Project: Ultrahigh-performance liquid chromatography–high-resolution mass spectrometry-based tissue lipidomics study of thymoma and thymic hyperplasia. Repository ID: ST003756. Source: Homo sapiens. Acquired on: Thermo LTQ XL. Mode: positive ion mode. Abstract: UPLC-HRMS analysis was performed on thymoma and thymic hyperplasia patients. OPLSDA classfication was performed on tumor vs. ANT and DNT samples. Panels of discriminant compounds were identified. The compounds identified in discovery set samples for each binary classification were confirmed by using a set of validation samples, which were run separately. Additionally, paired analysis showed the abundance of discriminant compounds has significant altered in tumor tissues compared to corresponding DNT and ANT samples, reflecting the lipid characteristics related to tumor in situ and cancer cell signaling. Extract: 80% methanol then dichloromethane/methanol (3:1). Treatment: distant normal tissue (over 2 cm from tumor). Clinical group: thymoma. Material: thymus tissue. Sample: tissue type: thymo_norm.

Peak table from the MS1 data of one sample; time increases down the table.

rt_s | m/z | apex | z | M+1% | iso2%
254 | 452.384 | 9.8e3 | - | - | -
257 | 116.143 | 4.4e4 | - | - | -
259 | 804.554 | 8.1e4 | 1 | 36 | 9
260 | 384.337 | 1.6e4 | 1 | 16 | -
260 | 429.416 | 1.4e4 | 1 | 14 | -
261 | 436.342 | 3.1e4 | - | - | -
261 | 358.368 | 2.8e4 | 1 | 20 | -
261 | 457.436 | 2.7e4 | 1 | 21 | -
262 | 900.559 | 2.9e4 | 1 | 38 | 13
262 | 814.557 | 1.2e4 | 1 | 57 | -
263 | 429.391 | 1.1e4 | 1 | 20 | -
265 | 132.102 | 1.1e5 | - | - | -
265 | 838.557 | 1.4e4 | - | - | -
267 | 537.355 | 7.5e4 | 1 | 18 | -
268 | 521.381 | 8.9e4 | 1 | 21 | 3
268 | 429.396 | 1.4e4 | - | - | -
268 | 778.537 | 1.4e4 | 1 | 41 | -
272 | 854.570 | 7.5e4 | 1 | 37 | 10
272 | 526.445 | 1.1e4 | - | - | -
273 | 876.558 | 2.0e4 | 1 | 41 | 14
275 | 427.389 | 1.2e4 | - | - | -
277 | 428.365 | 3.0e4 | - | - | -
277 | 429.396 | 2.0e4 | 1 | 15 | -
279 | 926.573 | 1.2e4 | 1 | 34 | 17
281 | 138.055 | 6.4e4 | - | - | -
282 | 678.506 | 2.5e4 | 1 | 33 | -
284 | 198.238 | 1.0e4 | - | - | -
287 | 798.563 | 9.9e3 | 1 | 55 | -
288 | 814.558 | 1.6e4 | 1 | 55 | -
289 | 279.160 | 5.4e4 | - | - | -
289 | 788.543 | 5.2e4 | 1 | 41 | -
289 | 113.107 | 2.9e4 | - | - | -
289 | 812.520 | 1.2e4 | 1 | 44 | -
290 | 584.560 | 1.7e4 | 1 | 39 | -
291 | 384.336 | 1.7e4 | - | - | -
293 | 833.578 | 1.2e4 | - | - | -
295 | 900.559 | 3.3e4 | 1 | 53 | 22
295 | 198.242 | 1.0e4 | - | - | -
296 | 429.420 | 9.5e3 | - | - | -
298 | 726.530 | 5.3e4 | 1 | 41 | -
298 | 767.686 | 1.7e4 | 1 | 41 | 15
298 | 429.395 | 1.1e4 | - | - | -
299 | 103.111 | 3.2e4 | - | - | -
300 | 1170.747 | 2.9e4 | 1 | 75 | 24
300 | 369.351 | 2.0e4 | - | - | -
300 | 128.194 | 1.7e4 | - | - | -
300 | 429.392 | 1.0e4 | - | - | -
301 | 430.379 | 1.0e4 | - | - | -
301 | 926.573 | 1.0e4 | 1 | 51 | -
302 | 774.564 | 5.2e4 | 1 | 45 | -
303 | 804.553 | 4.6e4 | 1 | 50 | -
303 | 384.360 | 2.3e4 | 1 | 24 | -
303 | 540.498 | 1.9e4 | 1 | 34 | -
303 | 734.568 | 1.4e4 | 1 | 49 | -
303 | 594.485 | 1.1e4 | 1 | 27 | -
303 | 273.254 | 1.1e4 | - | - | -
303 | 780.592 | 1.0e4 | - | - | -
304 | 675.676 | 2.9e4 | 1 | 44 | -
304 | 384.356 | 2.4e4 | 1 | 23 | -
304 | 727.574 | 2.3e4 | 1 | 33 | -
304 | 384.336 | 2.3e4 | - | - | -
304 | 672.541 | 2.1e4 | - | - | -
304 | 728.522 | 1.4e4 | 1 | 40 | 93
304 | 802.594 | 1.4e4 | 1 | 46 | -
304 | 780.580 | 1.0e4 | - | - | -
305 | 704.522 | 4.5e4 | 1 | 39 | -
305 | 355.368 | 2.2e4 | - | - | -
305 | 336.326 | 1.9e4 | - | - | -
305 | 826.594 | 1.3e4 | 1 | 54 | -
305 | 772.548 | 1.2e4 | - | - | -
305 | 694.523 | 1.1e4 | - | - | -
305 | 356.316 | 9.6e3 | - | - | -
306 | 808.510 | 2.1e4 | 1 | 49 | -
306 | 412.378 | 1.9e4 | - | - | -
306 | 223.149 | 1.3e4 | - | - | -
306 | 231.971 | 1.2e4 | - | - | -
306 | 287.074 | 1.1e4 | - | - | -
307 | 369.352 | 9.8e4 | 1 | 16 | -
307 | 250.956 | 7.1e4 | - | - | -
307 | 792.553 | 2.3e4 | - | - | -
307 | 434.324 | 2.3e4 | 1 | 28 | -
307 | 267.983 | 1.3e4 | - | - | -
307 | 274.018 | 1.1e4 | - | - | -
307 | 386.377 | 1.0e4 | - | - | -
307 | 105.042 | 5.2e4 | - | - | -
307 | 382.332 | 2.6e4 | - | - | -
307 | 259.966 | 2.1e4 | - | - | -
307 | 356.352 | 1.7e4 | - | - | -
307 | 251.144 | 1.4e4 | - | - | -
307 | 409.018 | 1.3e4 | - | - | -
307 | 487.039 | 1.0e4 | - | - | -
308 | 422.303 | 8.7e4 | 1 | 14 | -
308 | 360.324 | 3.1e4 | 1 | 14 | -
308 | 428.388 | 1.9e4 | - | - | -
308 | 433.367 | 1.6e4 | 1 | 20 | -
308 | 338.328 | 1.5e4 | - | - | -
308 | 834.526 | 1.4e4 | 1 | 80 | -
308 | 422.762 | 1.2e4 | - | - | -
309 | 431.352 | 7.1e4 | 1 | 26 | -
309 | 806.471 | 1.3e4 | 1 | 65 | -
309 | 720.537 | 1.3e4 | - | - | -
309 | 793.556 | 1.2e4 | - | - | -
309 | 476.409 | 1.1e4 | - | - | -
309 | 962.529 | 1.0e4 | 1 | 65 | -
309 | 265.008 | 1.0e4 | - | - | -
310 | 677.559 | 6.6e4 | 1 | 30 | 7
310 | 828.549 | 5.6e4 | 1 | 41 | -
310 | 778.536 | 1.4e4 | 1 | 43 | -
310 | 990.524 | 1.2e4 | 1 | 68 | -
310 | 790.578 | 1.2e4 | 1 | 45 | -
310 | 862.556 | 1.0e4 | - | - | -
310 | 201.896 | 1.0e4 | - | - | -
311 | 198.242 | 2.2e4 | - | - | -
311 | 201.645 | 2.1e4 | - | - | -
311 | 858.590 | 2.0e4 | 1 | 21 | -
311 | 844.524 | 1.4e4 | 1 | 37 | -
312 | 429.373 | 1.1e5 | - | - | -
312 | 698.556 | 1.2e4 | - | - | -
313 | 807.600 | 3.9e4 | 1 | 29 | -
313 | 806.623 | 3.6e4 | 1 | 51 | 21
313 | 806.512 | 3.3e4 | 1 | 59 | -
313 | 806.652 | 2.7e4 | 1 | 42 | -
313 | 806.663 | 1.5e4 | 1 | 58 | -
314 | 116.143 | 4.0e4 | - | - | -
314 | 200.112 | 1.5e4 | - | - | -
314 | 756.523 | 1.2e4 | - | - | -
315 | 103.131 | 3.9e4 | - | - | -
315 | 430.376 | 2.3e4 | - | - | -
315 | 806.488 | 1.3e4 | - | - | -
315 | 554.514 | 1.2e4 | - | - | -
315 | 429.434 | 1.0e4 | - | - | -
316 | 584.561 | 4.3e4 | 1 | 39 | 9
316 | 783.562 | 3.6e4 | - | - | -
316 | 436.341 | 3.3e4 | - | - | -
316 | 738.507 | 2.1e4 | 1 | 36 | -
316 | 840.573 | 1.3e4 | - | - | -
318 | 689.532 | 1.1e4 | 1 | 60 | -
318 | 122.125 | 9.6e3 | - | - | -
319 | 111.091 | 2.5e4 | - | - | -
319 | 115.123 | 1.8e4 | - | - | -
319 | 230.175 | 1.0e4 | - | - | -
320 | 816.573 | 1.6e4 | 1 | 61 | -
320 | 785.588 | 1.3e4 | - | - | -
321 | 692.522 | 1.9e4 | 1 | 38 | -
322 | 721.585 | 7.3e4 | 1 | 44 | 8
322 | 103.123 | 3.9e4 | - | - | -
322 | 113.107 | 3.0e4 | - | - | -
322 | 100.288 | 2.8e4 | - | - | -
322 | 806.525 | 1.1e4 | - | - | -
325 | 200.114 | 1.5e4 | - | - | -
325 | 782.666 | 1.4e4 | 1 | 69 | -
325 | 429.418 | 1.1e4 | - | - | -
325 | 100.112 | 9.6e3 | - | - | -
325 | 782.694 | 9.5e3 | - | - | -
325 | 782.790 | 9.4e3 | - | - | -
325 | 783.655 | 9.4e3 | - | - | -
326 | 783.551 | 3.4e4 | - | - | -
326 | 195.645 | 1.9e4 | - | - | -
326 | 783.509 | 1.2e4 | - | - | -
327 | 810.599 | 1.6e4 | 1 | 48 | -
327 | 548.413 | 1.3e4 | 1 | 30 | -
327 | 429.441 | 1.0e4 | - | - | -
328 | 664.527 | 1.0e4 | 1 | 42 | -
329 | 782.499 | 2.7e4 | 1 | 49 | -
329 | 782.650 | 2.7e4 | - | - | -
329 | 782.428 | 1.1e4 | - | - | -
330 | 782.539 | 8.1e4 | 1 | 48 | 13
330 | 715.574 | 3.5e4 | 1 | 37 | -
330 | 804.550 | 3.4e4 | - | - | -
330 | 783.619 | 3.1e4 | 1 | 24 | -
330 | 882.599 | 2.5e4 | 1 | 52 | -
330 | 384.336 | 2.4e4 | - | - | -
330 | 756.525 | 2.3e4 | 1 | 46 | -
330 | 198.239 | 2.2e4 | - | - | -
330 | 756.583 | 1.9e4 | 1 | 48 | -
330 | 756.595 | 1.5e4 | - | - | -
330 | 200.110 | 1.5e4 | - | - | -
330 | 783.643 | 1.3e4 | - | - | -
330 | 429.392 | 1.1e4 | - | - | -
330 | 832.550 | 9.9e3 | - | - | -
330 | 800.433 | 9.4e3 | - | - | -
331 | 228.196 | 3.3e4 | - | - | -
331 | 437.345 | 1.0e4 | - | - | -
332 | 719.541 | 1.0e4 | - | - | -
332 | 242.176 | 9.9e3 | - | - | -
333 | 784.512 | 3.2e4 | 1 | 46 | -
333 | 431.411 | 2.4e4 | - | - | -
333 | 816.588 | 1.7e4 | 1 | 53 | -
333 | 782.488 | 1.2e4 | - | - | -
333 | 384.359 | 1.8e4 | - | - | -
333 | 427.389 | 1.6e4 | - | - | -
333 | 429.418 | 1.1e4 | - | - | -
333 | 832.626 | 1.1e4 | - | - | -
334 | 788.541 | 3.0e4 | 1 | 41 | -
334 | 443.395 | 1.5e4 | - | - | -
334 | 429.395 | 1.1e4 | - | - | -
335 | 810.527 | 7.1e4 | 1 | 43 | -
335 | 928.589 | 3.6e4 | 1 | 50 | -
335 | 624.416 | 1.8e4 | 1 | 50 | -
335 | 273.254 | 1.2e4 | - | - | -
336 | 652.448 | 1.7e4 | 1 | 43 | -
338 | 794.568 | 8.0e4 | 1 | 36 | 10
338 | 738.507 | 5.9e4 | 1 | 48 | -
338 | 130.159 | 2.4e4 | - | - | -
338 | 718.537 | 2.2e4 | - | - | -
338 | 200.112 | 1.4e4 | - | - | -
339 | 132.102 | 1.1e5 | - | - | -
339 | 457.435 | 2.0e4 | - | - | -
339 | 125.107 | 1.9e4 | - | - | -
340 | 814.557 | 1.3e4 | 1 | 54 | -
340 | 812.533 | 9.6e3 | - | - | -
340 | 539.162 | 9.6e3 | - | - | -
343 | 586.438 | 4.6e4 | 1 | 35 | -
343 | 631.496 | 3.8e4 | 1 | 36 | -
343 | 603.463 | 1.4e4 | - | - | -
344 | 816.573 | 1.1e4 | - | - | -
345 | 772.528 | 6.5e4 | 1 | 46 | -
346 | 790.574 | 8.7e4 | 1 | 42 | -
346 | 782.538 | 3.0e4 | 1 | 41 | -
346 | 756.524 | 2.5e4 | 1 | 43 | -
346 | 756.594 | 2.0e4 | 1 | 51 | -
346 | 842.589 | 1.5e4 | 1 | 51 | -
346 | 756.509 | 1.3e4 | - | - | -
346 | 837.546 | 1.1e4 | - | - | -
347 | 384.336 | 1.9e4 | 1 | 32 | -
347 | 565.385 | 1.7e4 | 1 | 37 | -
348 | 686.556 | 1.1e4 | 1 | 66 | -
348 | 786.527 | 4.1e4 | - | - | -
348 | 806.502 | 2.1e4 | - | - | -
349 | 806.510 | 2.5e4 | 1 | 41 | 50
349 | 806.646 | 2.2e4 | 1 | 44 | 57
349 | 549.411 | 2.0e4 | 1 | 27 | -
349 | 338.334 | 1.1e4 | - | - | -
350 | 714.507 | 3.9e4 | 1 | 45 | -
350 | 828.549 | 2.7e4 | 1 | 58 | -
350 | 836.542 | 1.8e4 | - | - | -
351 | 201.645 | 1.5e4 | - | - | -
351 | 809.554 | 9.4e3 | - | - | -
352 | 764.559 | 1.0e5 | 1 | 49 | -
352 | 807.620 | 2.1e4 | - | - | -
352 | 718.583 | 1.4e4 | - | - | -
352 | 820.583 | 1.1e4 | 1 | 59 | -
352 | 844.524 | 9.7e3 | 1 | 54 | -
353 | 790.539 | 6.4e4 | 1 | 52 | 8
353 | 369.352 | 5.3e4 | 1 | 23 | -
353 | 806.515 | 2.7e4 | 1 | 43 | -
353 | 782.548 | 2.2e4 | 1 | 32 | -
353 | 806.489 | 1.6e4 | - | - | -
354 | 102.091 | 5.9e4 | - | - | -
354 | 806.625 | 3.0e4 | 1 | 48 | -
354 | 722.511 | 2.3e4 | - | - | -
354 | 200.111 | 1.5e4 | - | - | -
354 | 807.507 | 1.4e4 | - | - | -
354 | 554.478 | 1.2e4 | - | - | -
355 | 806.544 | 5.1e4 | - | - | -
355 | 807.612 | 2.9e4 | - | - | -
355 | 746.511 | 2.7e4 | 1 | 56 | -
355 | 384.338 | 2.1e4 | 1 | 32 | -
355 | 384.360 | 1.7e4 | 1 | 28 | -
355 | 1041.704 | 1.5e4 | 1 | 82 | -
355 | 766.560 | 1.2e4 | - | - | -
357 | 691.575 | 1.8e4 | 1 | 42 | -
357 | 723.514 | 1.1e4 | - | - | -
358 | 767.687 | 2.5e4 | 1 | 46 | -
358 | 338.330 | 1.7e4 | 1 | 29 | -
358 | 832.612 | 1.5e4 | - | - | -
359 | 198.243 | 2.1e4 | - | - | -
359 | 885.620 | 1.0e4 | - | - | -
360 | 904.590 | 8.3e4 | 1 | 46 | 15
360 | 492.477 | 1.4e4 | 1 | 30 | -
360 | 555.545 | 1.3e4 | - | - | -
360 | 818.604 | 9.5e3 | - | - | -
361 | 750.562 | 2.3e4 | 1 | 34 | -
361 | 890.573 | 2.9e4 | 1 | 50 | 14
363 | 371.264 | 2.3e4 | - | - | -
363 | 771.548 | 1.5e4 | 1 | 57 | -
364 | 703.634 | 1.1e5 | 1 | 29 | 12
364 | 704.602 | 1.0e5 | 1 | 26 | -
364 | 704.637 | 4.3e4 | 1 | 32 | -
364 | 707.582 | 3.0e4 | - | - | -
364 | 198.238 | 3.0e4 | - | - | -
364 | 787.527 | 2.9e4 | - | - | -
364 | 703.857 | 2.2e4 | - | - | -
364 | 703.300 | 1.8e4 | 2 | 105 | -
364 | 704.692 | 1.6e4 | - | - | -
364 | 703.962 | 1.4e4 | - | - | -
364 | 703.914 | 1.2e4 | - | - | -
364 | 705.658 | 1.1e4 | - | - | -
364 | 703.949 | 1.1e4 | 3 | 101 | -
364 | 703.235 | 1.1e4 | - | - | -
364 | 704.146 | 9.9e3 | 3 | 194 | -
365 | 704.540 | 6.0e4 | - | - | -
365 | 715.551 | 4.3e4 | 1 | 57 | -
365 | 703.439 | 3.2e4 | 1 | 58 | -
365 | 703.411 | 2.8e4 | 3 | 95 | -
365 | 774.540 | 2.7e4 | - | - | -
365 | 1066.834 | 2.3e4 | 2 | 108 | -
365 | 704.396 | 1.9e4 | 3 | 64 | -
365 | 704.387 | 1.7e4 | 3 | 87 | -
365 | 703.969 | 1.5e4 | 2 | 126 | -
365 | 703.221 | 1.4e4 | 1 | 62 | 42
365 | 704.342 | 1.3e4 | 2 | 75 | -
365 | 703.190 | 1.2e4 | - | - | -
365 | 704.014 | 1.2e4 | 3 | 83 | -
365 | 703.132 | 1.1e4 | - | - | -
365 | 1073.831 | 1.0e4 | - | - | -
366 | 703.642 | 7.8e4 | 1 | 41 | 13
366 | 767.577 | 5.6e4 | 1 | 22 | -
366 | 703.404 | 4.0e4 | 3 | 94 | -
366 | 704.497 | 3.6e4 | 1 | 27 | -
366 | 703.426 | 3.5e4 | 3 | 96 | -
366 | 704.627 | 3.5e4 | - | - | -
366 | 704.404 | 2.2e4 | 3 | 73 | -
366 | 703.384 | 2.0e4 | 3 | 173 | -
366 | 704.427 | 1.8e4 | 3 | 80 | -
366 | 703.884 | 1.6e4 | 3 | 66 | -
366 | 429.455 | 1.4e4 | - | - | -
366 | 703.956 | 1.3e4 | 3 | 91 | -
366 | 703.980 | 1.3e4 | 3 | 100 | -
366 | 704.209 | 1.1e4 | - | - | -
366 | 698.190 | 1.1e4 | - | - | -
366 | 966.270 | 1.0e4 | - | - | -
366 | 704.190 | 9.4e3 | - | - | -
367 | 156.241 | 3.6e4 | - | - | -
367 | 156.352 | 2.1e4 | - | - | -
367 | 703.359 | 1.5e4 | 2 | 92 | -
367 | 703.319 | 1.5e4 | - | - | -
367 | 703.289 | 1.5e4 | 2 | 130 | -
367 | 703.274 | 1.4e4 | 2 | 123 | -
367 | 704.173 | 1.2e4 | 3 | 195 | -
367 | 705.390 | 1.2e4 | - | - | -
367 | 391.778 | 1.1e4 | - | - | -
367 | 1066.356 | 1.1e4 | - | - | -
367 | 788.529 | 1.1e4 | - | - | -
367 | 703.158 | 1.0e4 | - | - | -
368 | 773.538 | 6.1e4 | - | - | -
368 | 740.557 | 5.8e4 | 1 | 38 | -
368 | 175.896 | 4.9e4 | 2 | 14 | -
368 | 716.052 | 4.1e4 | 2 | 60 | -
368 | 722.545 | 4.1e4 | 2 | 83 | -
368 | 808.564 | 3.4e4 | - | - | -
368 | 176.021 | 3.2e4 | - | - | -
368 | 705.547 | 2.8e4 | - | - | -
368 | 808.604 | 2.7e4 | - | - | -
368 | 703.838 | 2.3e4 | 1 | 44 | 31
368 | 705.750 | 2.3e4 | 1 | 32 | -
368 | 703.343 | 2.2e4 | 3 | 188 | -
368 | 703.312 | 2.2e4 | 2 | 97 | -
368 | 176.147 | 2.1e4 | - | - | -
368 | 703.353 | 1.9e4 | 3 | 168 | -
368 | 1074.332 | 1.8e4 | - | - | -
368 | 703.328 | 1.8e4 | 1 | 61 | -
368 | 708.557 | 1.7e4 | - | - | -
368 | 704.002 | 1.6e4 | - | - | -
368 | 702.576 | 1.5e4 | - | - | -
368 | 686.569 | 1.3e4 | - | - | -
368 | 703.929 | 1.3e4 | 3 | 88 | -
368 | 703.265 | 1.2e4 | - | - | -
368 | 703.892 | 1.2e4 | 3 | 72 | -
368 | 703.989 | 1.2e4 | 3 | 94 | -
368 | 704.044 | 1.2e4 | - | - | -
368 | 705.686 | 1.2e4 | 3 | 84 | -
368 | 752.558 | 1.1e4 | - | - | -
368 | 703.198 | 1.1e4 | - | - | -
368 | 703.170 | 1.1e4 | 1 | 59 | -
368 | 703.143 | 1.0e4 | - | - | -
368 | 705.375 | 1.0e4 | 2 | 78 | -
368 | 703.255 | 1.0e4 | - | - | -
368 | 709.028 | 9.7e3 | - | - | -
369 | 742.532 | 2.3e4 | 1 | 42 | -
369 | 704.448 | 2.1e4 | 2 | 45 | -
369 | 704.469 | 1.9e4 | - | - | -
369 | 703.209 | 1.6e4 | 1 | 49 | -
369 | 884.614 | 1.4e4 | - | - | -
369 | 1067.355 | 1.4e4 | 1 | 62 | -
369 | 703.901 | 1.4e4 | 3 | 64 | -
369 | 888.595 | 1.4e4 | - | - | -
369 | 703.245 | 1.3e4 | - | - | -
369 | 703.920 | 1.3e4 | 3 | 86 | -
369 | 816.588 | 1.3e4 | - | - | -
369 | 703.122 | 1.2e4 | - | - | -
369 | 703.907 | 1.2e4 | 3 | 81 | -
369 | 704.251 | 1.2e4 | - | - | -
369 | 1074.833 | 1.2e4 | - | - | -
369 | 703.228 | 1.1e4 | - | - | -
369 | 704.160 | 1.1e4 | - | - | -
370 | 704.522 | 3.2e4 | 1 | 47 | -
370 | 703.850 | 2.0e4 | - | - | -
370 | 704.427 | 1.3e4 | - | - | -
370 | 705.624 | 1.0e4 | - | - | -
370 | 806.548 | 1.0e4 | - | - | -
371 | 776.579 | 5.0e4 | 1 | 38 | -
371 | 703.773 | 1.9e4 | 2 | 61 | -
371 | 727.561 | 1.8e4 | - | - | -
371 | 703.873 | 1.5e4 | - | - | -
371 | 709.544 | 1.4e4 | - | - | -
371 | 706.508 | 1.3e4 | - | - | -
371 | 703.673 | 5.3e4 | 1 | 42 | -
371 | 703.474 | 3.7e4 | 1 | 59 | -
371 | 685.565 | 2.2e4 | - | - | -
